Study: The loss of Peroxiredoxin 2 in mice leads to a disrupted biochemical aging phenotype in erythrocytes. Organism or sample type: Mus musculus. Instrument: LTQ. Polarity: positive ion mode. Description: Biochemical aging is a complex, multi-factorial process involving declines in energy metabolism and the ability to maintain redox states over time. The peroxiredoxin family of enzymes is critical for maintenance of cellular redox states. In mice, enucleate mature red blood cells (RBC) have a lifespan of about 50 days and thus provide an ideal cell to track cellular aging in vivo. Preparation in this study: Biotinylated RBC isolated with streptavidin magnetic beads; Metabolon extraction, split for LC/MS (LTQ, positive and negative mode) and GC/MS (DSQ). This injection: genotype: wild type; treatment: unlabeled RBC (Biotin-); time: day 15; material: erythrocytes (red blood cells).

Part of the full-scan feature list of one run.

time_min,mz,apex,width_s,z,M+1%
6.06,744.4,6.0e4,5,-,-
6.06,797.8,3.6e4,5,-,-
6.06,133.1,3.4e4,4,-,-
6.06,546.3,2.2e4,5,-,-
6.06,470.6,2.0e4,2,-,-
6.06,405.3,1.6e4,7,-,-
6.06,373.2,1.1e4,2,-,-
6.07,824.6,5.9e4,2,-,-
6.07,822.5,3.1e4,4,-,-
6.08,252.2,1.6e4,2,-,-
6.08,336.1,1.6e4,3,-,-
6.08,275.2,1.3e4,3,-,-
6.08,876.4,1.1e4,3,-,-
6.08,160.4,3.4e4,4,-,-
6.08,843.0,2.2e4,3,-,-
6.08,262.2,1.2e4,3,-,-
6.09,899.4,2.3e4,6,-,-
6.09,781.8,1.8e4,2,-,-
6.09,320.2,1.3e4,2,-,-
6.09,369.4,1.3e4,4,-,-
6.09,214.4,1.2e4,5,-,-
6.10,894.4,6.3e4,3,-,-
6.10,148.4,5.0e4,6,-,-
6.10,896.5,4.7e4,4,1,54
6.10,646.7,3.3e4,4,-,-
6.10,424.8,3.1e4,6,-,-
6.10,870.4,2.2e4,2,-,-
6.10,162.1,2.1e4,5,-,-
6.10,902.3,2.0e4,6,-,-
6.10,303.5,2.0e4,3,-,-
6.10,884.0,1.8e4,6,-,-
6.10,105.1,1.5e4,7,-,-
6.10,889.6,1.4e4,4,-,-
6.10,705.3,1.3e4,3,-,-
6.10,921.6,1.3e4,6,-,-
6.10,238.2,1.3e4,3,-,-
6.10,684.4,1.1e4,4,-,-
6.10,140.3,1.1e4,4,-,-
6.10,825.0,6.7e4,3,-,-
6.10,468.0,5.4e4,3,-,-
6.10,833.0,4.3e4,4,-,-
6.10,835.0,3.6e4,3,-,-
6.10,887.9,2.7e4,2,-,-
6.10,520.8,2.3e4,3,-,-
6.10,722.1,2.3e4,4,-,-
6.10,259.2,1.9e4,7,-,-
6.10,769.7,1.8e4,3,-,-
6.10,471.3,1.7e4,4,-,-
6.10,242.2,1.6e4,3,-,-
6.10,545.0,1.4e4,3,-,-
6.10,719.4,1.4e4,2,-,-
6.11,818.7,6.3e4,7,-,-
6.11,827.2,5.4e4,3,-,-
6.11,647.3,3.9e4,4,-,-
6.11,437.4,3.7e4,6,-,-
6.11,322.9,3.0e4,4,-,-
6.11,849.1,2.2e4,4,-,-
6.11,860.3,2.1e4,6,-,-
6.11,442.3,1.7e4,4,-,-
6.11,309.1,1.7e4,2,-,-
6.11,502.2,1.7e4,4,-,-
6.11,293.0,1.4e4,4,-,-
6.11,837.4,1.3e4,3,-,-
6.11,264.2,1.3e4,6,-,-
6.11,756.0,1.1e4,4,-,-
6.12,328.7,7.8e4,7,-,-
6.12,336.9,4.3e4,6,-,-
6.12,846.0,3.7e4,4,-,-
6.12,302.5,3.5e4,5,-,-
6.12,304.0,3.2e4,4,-,-
6.12,490.2,3.2e4,3,-,-
6.12,854.6,3.0e4,3,1,50
6.12,509.5,2.3e4,3,-,-
6.12,922.7,2.2e4,5,-,-
6.12,131.2,1.8e4,5,-,-
6.12,269.2,1.8e4,4,-,-
6.12,333.7,1.6e4,5,-,-
6.12,158.2,1.6e4,6,-,-
6.12,123.1,1.2e4,4,-,-
6.12,366.5,1.1e4,5,-,-
6.12,738.3,9.2e4,3,1,34
6.12,898.4,4.6e4,4,-,-
6.12,730.4,4.4e4,4,-,-
6.12,850.4,4.3e4,2,-,-
6.12,774.3,3.8e4,3,-,-
6.12,703.6,3.6e4,4,-,-
6.12,335.0,3.0e4,4,-,-
6.12,612.2,2.6e4,5,-,-
6.12,517.3,2.6e4,2,-,-
6.12,776.5,2.5e4,3,1,53
6.12,701.7,2.0e4,5,-,-
6.12,695.9,1.8e4,4,-,-
6.12,315.0,1.8e4,6,-,-
6.12,343.1,1.6e4,3,-,-
6.12,265.2,1.5e4,3,-,-
6.12,912.1,1.4e4,3,-,-
6.12,871.3,1.3e4,3,-,-
6.12,458.4,1.3e4,4,-,-
6.13,398.1,9.6e4,2,-,-
6.13,831.5,7.5e4,6,-,-
